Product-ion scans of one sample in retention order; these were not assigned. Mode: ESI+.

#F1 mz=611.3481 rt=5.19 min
199.143 | 1000; 344.180 | 931; 245.113 | 690;
583.323 | 642; 227.102 | 521; 171.148 | 451;
342.180 | 318; 199.107 | 289; 455.264 | 277;
584.327 | 236

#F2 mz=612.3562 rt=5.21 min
199.143 | 1000; 344.180 | 843; 583.323 | 614;
227.101 | 512; 171.148 | 447; 245.113 | 414;
199.107 | 313; 455.265 | 266; 342.180 | 237;
584.328 | 213

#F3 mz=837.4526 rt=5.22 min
344.180 | 1000; 230.113 | 510; 725.418 | 480;
244.129 | 292; 331.160 | 282; 227.101 | 262;
726.423 | 248; 229.153 | 243; 345.185 | 219;
707.411 | 212

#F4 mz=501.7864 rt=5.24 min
229.154 | 1000; 185.163 | 506; 383.227 | 422;
213.158 | 363; 217.133 | 360; 245.128 | 342;
286.175 | 293; 136.073 | 266; 155.080 | 257;
399.202 | 143

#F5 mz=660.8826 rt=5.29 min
344.181 | 1000; 227.102 | 436; 296.196 | 343;
583.323 | 290; 199.106 | 210; 197.127 | 200;
345.183 | 176; 395.266 | 166; 455.264 | 139;
229.117 | 139

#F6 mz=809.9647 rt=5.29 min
360.191 | 1000; 361.195 | 205; 263.138 | 162;
459.260 | 40

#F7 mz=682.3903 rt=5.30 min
360.191 | 1000; 244.128 | 479; 263.138 | 397;
229.154 | 383; 326.205 | 254; 245.130 | 207;
361.192 | 204; 239.173 | 176; 453.244 | 159;
653.364 | 146

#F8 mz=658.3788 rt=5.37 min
245.113 | 1000; 583.324 | 330; 229.153 | 194;
332.144 | 173; 342.181 | 151; 455.265 | 145;
246.117 | 133; 530.296 | 128; 584.326 | 107;
215.138 | 80

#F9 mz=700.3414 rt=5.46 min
229.153 | 1000; 440.249 | 227; 212.101 | 222;
534.218 | 163; 314.135 | 156; 230.156 | 134;
243.097 | 124; 441.251 | 86; 344.181 | 83;
211.143 | 70

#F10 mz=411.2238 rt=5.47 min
169.132 | 1000; 215.137 | 774; 197.127 | 496;
367.232 | 395; 195.075 | 314; 338.134 | 290;
213.085 | 277; 272.159 | 266; 155.080 | 223;
167.080 | 213

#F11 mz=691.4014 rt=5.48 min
215.137 | 1000; 344.180 | 715; 583.323 | 677;
272.160 | 591; 478.264 | 549; 227.101 | 349;
421.243 | 329; 393.248 | 298; 199.107 | 220;
342.181 | 213

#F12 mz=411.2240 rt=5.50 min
169.132 | 1000; 215.138 | 845; 197.127 | 559;
367.231 | 400; 338.135 | 305; 195.074 | 294;
213.085 | 278; 167.081 | 269; 155.080 | 231;
272.160 | 225

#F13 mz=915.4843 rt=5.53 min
383.228 | 1000; 245.112 | 447; 627.351 | 349;
915.497 | 277; 384.230 | 221; 274.092 | 190;
628.354 | 162; 583.324 | 150; 289.154 | 136;
204.085 | 129

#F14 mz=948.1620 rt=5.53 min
344.181 | 1000; 274.092 | 513; 204.086 | 491;
383.229 | 314; 583.325 | 237; 292.103 | 236;
345.183 | 225; 245.110 | 176; 227.102 | 174;
926.503 | 158

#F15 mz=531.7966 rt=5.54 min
215.138 | 1000; 229.155 | 364; 169.133 | 193;
183.114 | 185; 275.176 | 147; 272.161 | 139;
216.142 | 123; 197.126 | 96; 308.196 | 92;
284.123 | 79

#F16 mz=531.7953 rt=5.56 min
215.138 | 1000; 229.154 | 556; 183.111 | 224;
275.173 | 189; 216.140 | 142; 409.246 | 114;
308.194 | 97; 183.147 | 80; 426.274 | 76;
195.111 | 72

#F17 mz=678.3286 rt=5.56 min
229.153 | 1000; 534.219 | 283; 440.250 | 254;
199.070 | 239; 212.102 | 207; 230.157 | 130;
270.107 | 129; 647.304 | 117; 167.081 | 76;
244.129 | 75

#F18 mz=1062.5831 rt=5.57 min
638.349 | 1000; 852.480 | 930; 853.484 | 427;
848.448 | 371; 537.302 | 349; 639.355 | 346;
215.138 | 312; 519.292 | 295; 409.243 | 275;
308.193 | 175

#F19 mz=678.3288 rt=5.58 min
229.154 | 1000; 440.249 | 229; 245.113 | 222;
534.219 | 216; 199.070 | 197; 212.101 | 196;
244.128 | 144; 647.304 | 138; 230.157 | 138;
270.107 | 91

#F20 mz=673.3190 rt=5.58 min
244.128 | 1000; 267.132 | 239; 147.075 | 157;
245.130 | 151; 227.102 | 72; 226.116 | 49

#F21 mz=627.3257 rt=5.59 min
130.063 | 1000; 340.133 | 860; 217.137 | 610;
425.221 | 338; 625.378 | 280; 245.130 | 271;
209.090 | 260; 104.052 | 204; 583.321 | 203;
229.154 | 196

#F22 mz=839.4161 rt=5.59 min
284.122 | 1000; 397.207 | 710; 245.112 | 566;
643.328 | 545; 369.212 | 322; 496.276 | 284;
644.333 | 236; 229.154 | 197; 583.323 | 172;
398.208 | 152

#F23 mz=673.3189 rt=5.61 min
244.128 | 1000; 267.134 | 272; 147.075 | 156;
245.128 | 128; 227.101 | 83; 268.134 | 47

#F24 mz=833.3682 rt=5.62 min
260.123 | 1000; 411.187 | 477; 340.150 | 315;
383.191 | 168; 261.124 | 126; 185.091 | 86;
136.074 | 78; 574.253 | 72; 412.189 | 72;
423.188 | 63

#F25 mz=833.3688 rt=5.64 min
260.123 | 1000; 411.187 | 429; 340.148 | 319;
383.191 | 189; 185.091 | 113; 261.124 | 107;
136.074 | 106; 412.190 | 97; 229.153 | 80;
423.188 | 68

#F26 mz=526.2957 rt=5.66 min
245.112 | 1000; 342.180 | 392; 455.264 | 193;
197.163 | 190; 225.157 | 179; 246.117 | 156;
217.133 | 129; 120.078 | 118; 98.094 | 99;
427.271 | 94

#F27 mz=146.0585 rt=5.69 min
118.063 | 1000; 117.056 | 760; 119.066 | 133

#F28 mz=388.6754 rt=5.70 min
203.101 | 1000; 197.127 | 915; 136.074 | 617;
340.149 | 573; 225.122 | 395; 204.104 | 108;
185.090 | 102; 198.130 | 88; 137.077 | 70;
341.152 | 67

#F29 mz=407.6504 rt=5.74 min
197.126 | 1000; 204.137 | 721; 293.145 | 543;
364.132 | 301; 148.074 | 195; 342.131 | 182;
198.129 | 178; 225.122 | 169; 120.080 | 158;
294.147 | 156

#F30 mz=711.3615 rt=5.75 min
428.213 | 1000; 229.154 | 277; 331.160 | 267;
673.338 | 241; 429.215 | 219; 323.171 | 201;
698.387 | 148; 599.317 | 126; 278.149 | 119;
674.343 | 110

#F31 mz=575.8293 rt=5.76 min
344.180 | 1000; 229.151 | 663; 342.181 | 650;
199.107 | 594; 227.101 | 590; 197.163 | 561;
455.262 | 438; 225.158 | 391; 229.117 | 345;
195.111 | 315

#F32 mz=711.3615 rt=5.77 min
428.213 | 1000; 331.160 | 250; 229.154 | 249;
429.216 | 207; 673.338 | 200; 323.170 | 182;
698.386 | 163; 599.320 | 115; 212.138 | 103;
226.118 | 94

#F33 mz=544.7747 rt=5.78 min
211.106 | 1000; 453.207 | 970; 116.068 | 848;
229.153 | 585; 325.148 | 582; 233.127 | 552;
267.134 | 552; 342.175 | 338; 261.125 | 320;
436.184 | 313

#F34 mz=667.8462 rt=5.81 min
341.181 | 1000; 244.129 | 531; 342.184 | 209;
278.149 | 106; 245.130 | 82; 599.313 | 77;
526.267 | 74; 120.080 | 73; 147.074 | 65;
296.159 | 61

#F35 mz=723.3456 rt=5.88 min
229.154 | 1000; 440.249 | 336; 212.102 | 217;
439.290 | 215; 289.102 | 166; 534.220 | 162;
360.138 | 160; 230.158 | 134; 647.304 | 97;
441.250 | 83

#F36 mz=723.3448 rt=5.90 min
229.154 | 1000; 440.250 | 369; 439.291 | 322;
212.103 | 243; 534.221 | 207; 360.140 | 187;
289.102 | 149; 230.156 | 124; 280.200 | 124;
440.292 | 121

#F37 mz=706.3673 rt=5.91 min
230.112 | 1000; 411.224 | 415; 383.227 | 278;
365.219 | 209; 337.222 | 181; 594.325 | 180;
609.336 | 161; 231.115 | 119; 574.287 | 115;
312.154 | 84

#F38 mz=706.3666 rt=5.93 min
230.113 | 1000; 411.222 | 438; 383.225 | 315;
365.215 | 234; 594.322 | 175; 337.224 | 170;
231.114 | 155; 609.343 | 138; 312.156 | 109;
229.155 | 86

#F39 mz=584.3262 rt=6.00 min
197.128 | 1000; 229.155 | 591; 225.122 | 432;
293.149 | 361; 354.165 | 355; 360.190 | 345;
215.139 | 310; 227.101 | 287; 209.092 | 283;
102.054 | 280

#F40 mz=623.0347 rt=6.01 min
623.031 | 1000; 540.004 | 850; 558.015 | 289;
477.989 | 284; 475.994 | 171; 455.987 | 158;
393.970 | 152; 415.973 | 122; 331.954 | 113;
413.977 | 98

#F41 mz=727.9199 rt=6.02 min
244.128 | 1000; 229.153 | 420; 245.129 | 199;
215.139 | 180; 227.105 | 145; 230.115 | 139;
437.203 | 126; 169.133 | 125; 338.137 | 124;
344.177 | 116

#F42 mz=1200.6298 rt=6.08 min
383.228 | 1000; 627.350 | 593; 628.352 | 195;
384.230 | 175; 574.287 | 165; 411.220 | 154;
229.154 | 114; 790.409 | 108; 399.202 | 81;
791.415 | 78

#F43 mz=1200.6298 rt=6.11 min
627.348 | 1000; 383.227 | 977; 628.359 | 284;
574.287 | 245; 384.228 | 234; 411.224 | 196;
229.149 | 168; 790.415 | 163; 245.110 | 134;
399.201 | 122

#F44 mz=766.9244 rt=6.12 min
344.180 | 1000; 508.275 | 1000; 409.206 | 735;
583.323 | 629; 607.346 | 398; 381.212 | 347;
227.102 | 283; 169.132 | 260; 509.278 | 234;
584.324 | 215

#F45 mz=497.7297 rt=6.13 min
116.069 | 1000; 136.074 | 530; 359.123 | 340;
244.092 | 318; 229.153 | 309; 233.129 | 301;
248.085 | 250; 478.194 | 175; 261.123 | 170;
360.121 | 151

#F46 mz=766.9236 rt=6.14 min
344.181 | 1000; 508.275 | 942; 409.207 | 824;
583.321 | 620; 227.102 | 339; 607.343 | 314;
381.212 | 292; 584.329 | 257; 509.279 | 247;
480.282 | 242

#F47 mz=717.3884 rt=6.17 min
245.112 | 1000; 508.276 | 475; 409.207 | 441;
583.324 | 352; 381.212 | 208; 509.279 | 142;
584.328 | 139; 480.280 | 130; 455.264 | 121;
310.138 | 120

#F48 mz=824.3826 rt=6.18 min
229.154 | 1000; 491.175 | 606; 440.251 | 493;
562.216 | 345; 534.219 | 260; 647.302 | 202;
212.101 | 180; 376.146 | 166; 473.168 | 162;
492.182 | 144

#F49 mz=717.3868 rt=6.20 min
245.112 | 1000; 409.206 | 449; 508.276 | 425;
583.325 | 375; 381.211 | 196; 169.132 | 160;
455.263 | 145; 229.153 | 144; 310.138 | 130;
246.116 | 128

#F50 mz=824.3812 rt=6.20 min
229.154 | 1000; 491.178 | 549; 440.251 | 503;
562.213 | 256; 534.218 | 249; 212.103 | 200;
473.163 | 169; 647.305 | 168; 492.178 | 167;
217.082 | 139

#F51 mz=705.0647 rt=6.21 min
245.111 | 1000; 229.153 | 397; 583.322 | 323;
226.154 | 268; 254.150 | 185; 246.114 | 182;
342.178 | 145; 584.326 | 124; 244.126 | 112;
440.254 | 111

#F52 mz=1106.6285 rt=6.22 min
344.180 | 1000; 926.506 | 256; 345.183 | 249;
583.322 | 222; 927.494 | 172; 227.100 | 117;
376.180 | 115; 229.149 | 110; 584.330 | 107;
245.111 | 106

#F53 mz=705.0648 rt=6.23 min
245.113 | 1000; 229.153 | 503; 226.152 | 317;
583.323 | 199; 440.246 | 164; 246.115 | 145;
230.153 | 143; 316.116 | 141; 534.216 | 128;
254.147 | 109

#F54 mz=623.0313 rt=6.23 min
540.004 | 1000; 623.031 | 937; 477.988 | 290;
558.017 | 239; 393.969 | 185; 475.993 | 183;
455.985 | 157; 415.967 | 124; 413.975 | 95;
541.007 | 81

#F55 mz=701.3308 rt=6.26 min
229.154 | 1000; 245.114 | 518; 316.114 | 318;
245.074 | 280; 440.248 | 249; 226.152 | 211;
534.219 | 183; 583.315 | 171; 230.159 | 153;
227.066 | 142

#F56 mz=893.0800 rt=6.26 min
274.091 | 1000; 230.112 | 647; 292.103 | 388;
229.154 | 201; 275.092 | 187; 204.084 | 173;
344.180 | 140; 245.113 | 139; 197.043 | 103;
167.034 | 101

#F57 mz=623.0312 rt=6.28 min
540.004 | 1000; 623.032 | 970; 477.989 | 414;
558.021 | 286; 475.994 | 266; 393.971 | 214;
455.986 | 175; 541.008 | 174; 413.974 | 158;
415.973 | 122

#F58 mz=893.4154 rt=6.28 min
274.091 | 1000; 230.113 | 625; 292.103 | 383;
204.084 | 237; 245.114 | 127; 229.152 | 111;
186.075 | 109; 365.218 | 106; 344.183 | 104;
594.320 | 102

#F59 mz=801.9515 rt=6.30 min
360.190 | 1000; 229.153 | 331; 361.191 | 272;
245.110 | 191; 244.131 | 161; 213.120 | 137;
263.137 | 130; 230.112 | 116; 409.242 | 103;
203.101 | 100

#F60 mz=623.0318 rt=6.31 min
540.005 | 1000; 623.032 | 901; 558.016 | 392;
477.990 | 374; 475.991 | 260; 393.971 | 183;
413.975 | 177; 455.986 | 161; 415.973 | 122;
331.955 | 112

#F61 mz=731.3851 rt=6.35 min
245.111 | 1000; 437.202 | 317; 583.323 | 296;
536.271 | 284; 229.153 | 261; 584.324 | 198;
409.210 | 146; 338.131 | 141; 169.134 | 135;
227.103 | 133

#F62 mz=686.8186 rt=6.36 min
229.155 | 1000; 245.112 | 194; 440.247 | 181;
212.100 | 153; 534.221 | 132; 384.138 | 116;
167.079 | 106; 230.114 | 104; 230.156 | 96;
183.150 | 93

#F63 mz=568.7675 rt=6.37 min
186.122 | 1000; 284.123 | 649; 397.209 | 387;
201.122 | 369; 312.153 | 286; 155.079 | 247;
369.215 | 226; 214.115 | 174; 496.278 | 149;
230.111 | 136

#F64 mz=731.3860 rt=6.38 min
245.113 | 1000; 229.154 | 492; 244.128 | 427;
583.326 | 326; 263.137 | 216; 344.178 | 199;
428.213 | 166; 437.199 | 160; 227.097 | 151;
409.204 | 149

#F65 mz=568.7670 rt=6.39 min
186.123 | 1000; 284.123 | 458; 397.207 | 414;
201.121 | 302; 312.153 | 236; 369.213 | 229;
214.117 | 187; 496.273 | 151; 155.081 | 138;
187.125 | 121

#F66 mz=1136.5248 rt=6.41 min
1136.523 | 1000; 923.413 | 948; 924.414 | 600;
397.207 | 538; 825.436 | 521; 1038.543 | 326;
709.381 | 316; 826.441 | 283; 625.315 | 273;
496.276 | 260

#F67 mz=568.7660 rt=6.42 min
186.122 | 1000; 284.124 | 546; 397.207 | 401;
201.122 | 379; 312.154 | 245; 214.118 | 204;
369.211 | 153; 496.276 | 138; 169.097 | 136;
330.165 | 124

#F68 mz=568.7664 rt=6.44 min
186.122 | 1000; 284.123 | 651; 397.207 | 428;
201.122 | 381; 312.154 | 313; 214.117 | 201;
369.213 | 179; 169.096 | 160; 141.100 | 146;
496.275 | 144

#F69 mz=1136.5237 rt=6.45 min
923.416 | 1000; 1136.525 | 921; 825.436 | 532;
924.416 | 462; 397.207 | 393; 496.276 | 276;
826.440 | 275; 1038.551 | 261; 709.386 | 256;
284.123 | 218

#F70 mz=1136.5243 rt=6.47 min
923.415 | 1000; 1136.527 | 965; 825.437 | 566;
924.417 | 425; 397.207 | 418; 496.274 | 318;
610.316 | 297; 709.389 | 240; 284.122 | 232;
826.441 | 232

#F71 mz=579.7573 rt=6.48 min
186.123 | 1000; 214.117 | 197; 397.208 | 187;
284.124 | 175; 312.155 | 165; 201.124 | 162;
169.097 | 158; 141.101 | 157; 187.124 | 92;
496.276 | 82

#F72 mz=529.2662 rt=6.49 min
255.112 | 1000; 227.117 | 923; 283.107 | 270;
256.115 | 211; 229.152 | 140; 228.120 | 136;
130.062 | 78; 284.112 | 76

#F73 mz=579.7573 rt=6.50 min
186.122 | 1000; 214.118 | 253; 284.124 | 223;
201.122 | 191; 169.096 | 158; 397.207 | 151;
141.101 | 144; 312.158 | 122; 187.127 | 109;
127.084 | 79

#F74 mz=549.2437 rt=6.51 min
229.152 | 1000; 241.084 | 420; 547.277 | 374;
244.092 | 340; 369.141 | 306; 355.127 | 285;
533.236 | 229; 438.164 | 214; 213.086 | 191;
101.070 | 185

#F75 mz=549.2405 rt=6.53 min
229.154 | 1000; 241.081 | 265; 369.138 | 246;
244.094 | 207; 501.195 | 176; 213.090 | 160;
547.280 | 154; 230.158 | 145; 258.110 | 128;
195.076 | 126

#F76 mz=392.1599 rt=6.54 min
188.142 | 1000; 277.153 | 848; 245.162 | 240;
278.155 | 224; 132.080 | 197; 231.148 | 178;
273.159 | 137; 189.146 | 132; 390.235 | 122;
120.079 | 96

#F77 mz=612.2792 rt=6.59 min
186.122 | 1000; 284.123 | 455; 229.154 | 442;
397.203 | 368; 214.114 | 257; 288.151 | 246;
230.106 | 235; 245.109 | 233; 329.173 | 171;
369.209 | 162

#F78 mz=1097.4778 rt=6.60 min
594.322 | 1000; 365.217 | 770; 337.222 | 475;
230.112 | 377; 229.151 | 223; 612.231 | 221;
595.326 | 219; 741.269 | 210; 357.213 | 190;
359.159 | 174

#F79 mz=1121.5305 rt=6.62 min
1121.528 | 1000; 594.323 | 254; 365.216 | 134;
595.328 | 120; 1119.464 | 97; 583.309 | 71;
245.116 | 68; 1104.503 | 67; 1105.463 | 51;
229.150 | 48

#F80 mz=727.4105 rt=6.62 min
229.154 | 1000; 289.129 | 614; 261.133 | 550;
183.145 | 191; 230.157 | 106; 211.143 | 97;
230.110 | 95; 244.132 | 87; 386.174 | 85;
290.141 | 83

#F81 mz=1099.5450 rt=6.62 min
594.325 | 1000; 365.216 | 808; 337.220 | 365;
230.113 | 359; 595.325 | 326; 366.221 | 139;
359.158 | 121; 229.155 | 104; 596.322 | 103;
252.134 | 87

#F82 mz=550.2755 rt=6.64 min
230.112 | 1000; 229.154 | 885; 337.223 | 515;
183.146 | 419; 252.135 | 303; 213.085 | 281;
241.082 | 257; 359.164 | 237; 365.219 | 205;
369.138 | 194

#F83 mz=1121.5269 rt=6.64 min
1121.530 | 1000; 594.324 | 204; 365.217 | 195;
229.157 | 171; 230.112 | 118; 344.182 | 112;
781.453 | 108; 245.112 | 100; 1119.482 | 92;
204.085 | 88

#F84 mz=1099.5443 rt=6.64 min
594.325 | 1000; 365.216 | 763; 595.326 | 352;
337.220 | 331; 230.111 | 281; 245.113 | 144;
440.252 | 129; 871.445 | 122; 612.231 | 115;
229.150 | 108

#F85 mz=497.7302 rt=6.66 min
116.069 | 1000; 136.073 | 687; 359.120 | 591;
233.125 | 411; 248.087 | 341; 261.126 | 283;
198.087 | 282; 244.091 | 265; 391.164 | 240;
147.077 | 226

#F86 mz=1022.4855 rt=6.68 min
1022.486 | 1000; 496.275 | 635; 924.499 | 469;
595.345 | 356; 383.188 | 259; 925.509 | 212;
245.112 | 200; 397.206 | 187; 284.125 | 178;
274.085 | 169

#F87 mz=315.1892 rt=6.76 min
152.056 | 1000; 153.040 | 244; 97.025 | 135;
156.101 | 99; 135.030 | 73; 313.195 | 63;
110.034 | 46; 267.110 | 42; 98.033 | 41

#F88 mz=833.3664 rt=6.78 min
260.124 | 1000; 411.185 | 438; 136.075 | 182;
261.129 | 182; 383.195 | 179; 159.077 | 152;
229.152 | 143; 244.127 | 127; 423.187 | 124;
245.111 | 98

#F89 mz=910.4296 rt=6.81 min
910.434 | 1000; 797.348 | 88; 229.157 | 61;
384.226 | 47; 383.230 | 45; 798.357 | 41;
244.128 | 41; 405.208 | 38; 245.131 | 30;
649.334 | 29

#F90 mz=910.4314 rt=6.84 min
910.430 | 1000; 229.152 | 155; 797.352 | 104;
383.223 | 79; 230.111 | 70; 798.357 | 57;
799.352 | 46; 244.128 | 46; 908.418 | 40;
384.234 | 39

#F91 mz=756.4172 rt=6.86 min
344.180 | 1000; 176.037 | 373; 247.075 | 332;
490.163 | 290; 267.132 | 242; 345.186 | 227;
227.104 | 222; 244.128 | 195; 375.133 | 185;
264.101 | 176

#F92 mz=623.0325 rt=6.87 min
540.006 | 1000; 623.032 | 998; 477.988 | 332;
558.017 | 263; 475.992 | 254; 393.969 | 168;
455.985 | 148; 541.009 | 127; 413.977 | 112;
289.943 | 112

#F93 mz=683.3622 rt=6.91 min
230.112 | 1000; 231.115 | 107; 213.085 | 105;
355.184 | 83; 327.189 | 43

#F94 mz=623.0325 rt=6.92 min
623.031 | 1000; 540.008 | 913; 558.016 | 340;
477.988 | 329; 475.992 | 273; 393.968 | 270;
183.148 | 183; 455.989 | 182; 415.974 | 148;
273.135 | 147

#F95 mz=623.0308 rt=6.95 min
540.003 | 1000; 623.029 | 937; 477.987 | 464;
558.011 | 263; 475.993 | 248; 273.131 | 231;
393.968 | 218; 415.973 | 202; 183.146 | 199;
211.141 | 164

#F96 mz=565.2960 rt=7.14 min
230.112 | 1000; 193.096 | 703; 226.118 | 416;
221.091 | 258; 468.241 | 197; 213.083 | 180;
446.201 | 112; 231.116 | 92; 243.138 | 86;
227.118 | 80

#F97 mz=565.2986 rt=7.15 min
230.112 | 1000; 193.095 | 853; 226.117 | 446;
221.091 | 443; 468.243 | 300; 339.200 | 182;
231.114 | 169; 446.201 | 150; 213.085 | 141;
559.289 | 114

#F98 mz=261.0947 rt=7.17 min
170.058 | 1000; 188.069 | 488; 142.063 | 383;
171.060 | 276; 117.057 | 150; 233.101 | 143;
169.069 | 115; 120.079 | 111; 234.093 | 77;
136.074 | 75

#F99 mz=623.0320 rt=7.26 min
540.006 | 1000; 623.033 | 844; 558.018 | 380;
477.988 | 315; 455.986 | 227; 393.971 | 220;
475.992 | 200; 415.975 | 134; 413.974 | 127;
541.009 | 104

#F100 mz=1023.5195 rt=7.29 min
1023.520 | 1000; 245.113 | 249; 910.434 | 92;
827.432 | 89; 274.091 | 88; 230.111 | 87;
244.133 | 87; 383.225 | 81; 215.138 | 63;
211.141 | 62

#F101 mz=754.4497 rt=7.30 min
244.129 | 1000; 315.206 | 605; 287.209 | 348;
245.131 | 209; 440.250 | 166; 229.155 | 162;
511.324 | 152; 412.261 | 144; 316.210 | 124;
413.269 | 91

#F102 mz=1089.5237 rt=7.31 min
376.187 | 1000; 454.194 | 970; 601.260 | 917;
261.121 | 742; 377.187 | 516; 233.126 | 344;
714.349 | 317; 262.126 | 232; 602.264 | 229;
715.344 | 207

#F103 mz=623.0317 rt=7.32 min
623.032 | 1000; 540.005 | 990; 477.989 | 425;
558.017 | 367; 393.971 | 205; 455.988 | 188;
475.995 | 171; 541.003 | 138; 413.975 | 138;
351.958 | 130

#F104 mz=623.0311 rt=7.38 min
540.006 | 1000; 623.029 | 992; 558.014 | 409;
477.988 | 349; 455.988 | 257; 475.993 | 250;
413.977 | 231; 393.970 | 225; 541.011 | 182;
331.950 | 179

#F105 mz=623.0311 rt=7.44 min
623.034 | 1000; 540.007 | 993; 477.990 | 401;
558.016 | 282; 393.968 | 259; 475.993 | 218;
455.988 | 215; 413.978 | 197; 415.972 | 160;
541.005 | 136

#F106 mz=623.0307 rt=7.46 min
540.006 | 1000; 623.030 | 885; 477.988 | 386;
558.016 | 369; 475.995 | 235; 393.969 | 218;
455.984 | 194; 415.973 | 149; 351.961 | 147;
413.974 | 130

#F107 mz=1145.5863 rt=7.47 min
1145.590 | 1000; 798.335 | 108; 344.182 | 95;
229.150 | 73; 638.349 | 70; 828.455 | 69;
213.120 | 56; 435.195 | 56; 440.250 | 54;
820.312 | 50

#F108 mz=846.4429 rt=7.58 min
437.193 | 1000; 119.084 | 723; 415.210 | 561;
135.079 | 368; 281.138 | 291; 416.212 | 139;
120.087 | 93; 147.063 | 67

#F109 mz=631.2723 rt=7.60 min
229.097 | 1000; 258.108 | 235; 184.075 | 204;
230.100 | 184; 215.080 | 170; 183.092 | 121;
241.081 | 115; 437.195 | 74; 283.140 | 74;
328.165 | 73

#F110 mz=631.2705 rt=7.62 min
229.097 | 1000; 184.074 | 247; 258.108 | 140;
230.099 | 119; 241.082 | 100; 276.120 | 66;
183.092 | 58; 188.069 | 55; 183.146 | 53;
231.118 | 53

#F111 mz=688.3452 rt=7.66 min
335.152 | 1000; 211.143 | 578; 363.144 | 549;
183.148 | 531; 268.070 | 365; 229.156 | 271;
244.130 | 133; 326.206 | 129; 230.112 | 113;
336.152 | 101

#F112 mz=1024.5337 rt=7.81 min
539.284 | 1000; 295.164 | 942; 245.113 | 845;
392.217 | 757; 583.332 | 562; 652.376 | 560;
511.293 | 316; 584.330 | 307; 373.172 | 281;
540.287 | 263

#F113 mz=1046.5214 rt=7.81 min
1046.520 | 1000; 344.179 | 70; 245.116 | 69;
583.324 | 59; 274.088 | 54; 244.135 | 51;
204.085 | 49; 539.286 | 48; 430.180 | 45;
428.205 | 44

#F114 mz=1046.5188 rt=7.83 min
1046.524 | 1000; 583.316 | 57; 244.124 | 54;
274.097 | 49; 245.113 | 46; 344.183 | 43;
213.081 | 37; 116.068 | 37; 539.284 | 36;
333.116 | 33

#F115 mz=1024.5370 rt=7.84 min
539.287 | 1000; 392.219 | 778; 245.113 | 713;
652.371 | 632; 295.165 | 597; 583.318 | 484;
511.290 | 406; 540.290 | 322; 373.175 | 249;
355.159 | 209

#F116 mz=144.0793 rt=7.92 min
144.079 | 1000; 115.052 | 615; 117.056 | 505;
142.066 | 184; 116.059 | 114; 128.051 | 99;
118.058 | 82; 117.037 | 71; 103.057 | 39;
121.961 | 38

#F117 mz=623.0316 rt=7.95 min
540.007 | 1000; 623.032 | 983; 477.989 | 419;
558.018 | 302; 393.969 | 224; 475.992 | 223;
455.989 | 195; 415.974 | 162; 413.973 | 139;
541.014 | 125

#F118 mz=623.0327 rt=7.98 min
540.004 | 1000; 623.030 | 989; 558.016 | 378;
477.990 | 341; 455.988 | 268; 475.994 | 232;
393.970 | 222; 415.971 | 194; 541.008 | 174;
413.981 | 123

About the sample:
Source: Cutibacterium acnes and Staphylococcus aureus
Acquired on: maXis
Preparation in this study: Supernatant adsorbed on XAD16 resin (4 h shaking), eluted with methanol, freeze-dried, resuspended; UPLC C18 (Kinetex 50x2.1 mm), maXis Q-TOF, ESI positive.
Sample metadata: method: C18 reversed phase, ESI positive, maXis Q-TOF; material: culture supernatant XAD16 extract; strain: KPA171202 and JE2; setting: anaerobic culture; medium: BHI liquid medium; treatment: coculture
Dataset: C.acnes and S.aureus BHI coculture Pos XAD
